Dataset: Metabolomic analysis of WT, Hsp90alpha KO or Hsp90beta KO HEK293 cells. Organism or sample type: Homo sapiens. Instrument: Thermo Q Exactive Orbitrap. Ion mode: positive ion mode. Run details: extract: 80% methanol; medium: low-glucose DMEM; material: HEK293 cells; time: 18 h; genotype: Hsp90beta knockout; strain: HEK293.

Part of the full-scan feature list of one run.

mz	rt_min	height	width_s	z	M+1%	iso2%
218.102	10.49	1.6e5	25	-	-	-
171.055	10.49	1.2e5	14	-	-	-
185.032	10.49	9.8e4	8	-	-	-
291.118	10.49	9.3e4	22	-	-	-
157.061	10.49	8.6e4	10	-	-	-
391.193	10.49	8.2e4	8	-	-	-
134.058	10.49	6.8e4	7	-	-	-
258.075	10.49	6.8e4	5	-	-	-
177.024	10.49	6.1e4	8	-	-	-
385.128	10.49	5.7e4	23	-	-	-
295.095	10.49	5.5e4	12	-	-	-
402.094	10.49	3.4e4	5	-	-	-
130.061	10.51	2.8e5	11	-	-	-
244.165	10.51	1.8e5	20	-	-	-
264.049	10.51	1.1e5	10	-	-	-
295.072	10.51	1.1e5	11	-	-	-
195.088	10.51	1.1e5	31	-	-	-
297.138	10.51	1.1e5	19	-	-	-
914.144	10.51	9.5e4	14	-	-	-
116.034	10.51	9.1e4	10	-	-	-
136.071	10.51	9.0e4	8	-	-	-
151.047	10.51	8.1e4	8	-	-	-
318.129	10.51	7.9e4	13	-	-	-
936.124	10.51	7.7e4	6	-	-	-
114.055	10.51	6.3e4	28	-	-	-
339.035	10.51	6.2e4	5	-	-	-
387.198	10.51	6.1e4	10	-	-	-
215.034	10.51	6.0e4	8	-	-	-
325.126	10.51	4.6e4	7	-	-	-
331.001	10.51	2.5e4	8	-	-	-
811.112	10.53	2.4e5	18	1	43	-
87.055	10.53	2.1e5	11	-	-	-
191.040	10.53	1.1e5	10	-	-	-
288.119	10.53	1.1e5	12	-	-	-
317.054	10.53	9.4e4	7	-	-	-
963.279	10.53	9.2e4	10	-	-	-
214.067	10.53	8.4e4	18	-	-	-
246.156	10.53	7.4e4	11	-	-	-
116.143	10.53	6.4e4	26	-	-	-
139.050	10.53	6.2e4	17	-	-	-
83.483	10.53	5.9e4	10	-	-	-
158.096	10.53	5.2e4	29	-	-	-
204.134	10.53	5.2e4	14	-	-	-
184.030	10.53	5.1e4	8	-	-	-
73.734	10.53	2.4e4	6	-	-	-
199.056	10.55	1.4e5	13	-	-	-
157.074	10.55	1.0e5	22	-	-	-
279.128	10.55	7.7e4	14	-	-	-
414.042	10.55	7.0e4	7	-	-	-
329.192	10.55	6.8e4	13	-	-	-
73.901	10.55	6.8e4	7	-	-	-
115.095	10.55	6.5e4	16	-	-	-
165.113	10.55	6.1e4	8	-	-	-
415.143	10.55	5.9e4	13	-	-	-
393.161	10.55	5.5e4	6	-	-	-
127.050	10.55	4.6e4	17	-	-	-
325.022	10.55	3.6e4	8	-	-	-
146.092	10.55	2.8e4	13	-	-	-
76.037	10.57	2.0e5	11	-	-	-
324.149	10.57	1.8e5	19	-	-	-
272.171	10.57	1.6e5	18	-	-	-
233.113	10.57	1.4e5	20	-	-	-
76.042	10.57	1.1e5	10	-	-	-
833.165	10.57	1.1e5	10	-	-	-
748.604	10.57	8.5e4	16	-	-	-
136.076	10.57	8.5e4	32	-	-	-
150.058	10.57	7.8e4	26	-	-	-
233.066	10.57	5.9e4	8	-	-	-
335.070	10.59	2.0e5	10	-	-	-
77.036	10.59	1.7e5	13	-	-	-
479.245	10.59	1.1e5	12	-	-	-
385.113	10.59	1.1e5	8	-	-	-
230.140	10.59	1.0e5	26	-	-	-
542.068	10.59	1.0e5	10	-	-	-
158.081	10.59	9.4e4	19	-	-	-
190.107	10.59	9.3e4	25	-	-	-
800.120	10.59	9.1e4	10	-	-	-
740.121	10.59	8.5e4	10	-	-	-
146.980	10.59	8.5e4	20	-	-	-
350.120	10.59	8.5e4	18	-	-	-
110.060	10.59	8.3e4	11	-	-	-
140.002	10.59	8.0e4	14	-	-	-
368.156	10.59	7.3e4	13	-	-	-
794.145	10.59	7.3e4	7	-	-	-
260.089	10.59	7.1e4	6	-	-	-
194.117	10.59	6.7e4	8	-	-	-
146.165	10.59	6.3e4	17	-	-	-
228.097	10.59	5.9e4	11	-	-	-
126.091	10.59	5.7e4	7	-	-	-
167.081	10.59	5.5e4	23	-	-	-
149.071	10.59	5.5e4	17	-	-	-
171.095	10.59	5.4e4	26	-	-	-
164.143	10.59	2.3e4	10	-	-	-
675.106	10.61	2.8e5	13	2	59	-
363.187	10.61	2.3e5	13	-	-	-
737.613	10.61	1.8e5	14	2	66	-
691.114	10.61	1.4e5	16	-	-	-
239.139	10.61	1.4e5	23	-	-	-
314.145	10.61	1.2e5	20	-	-	-
200.068	10.61	1.2e5	11	-	-	-
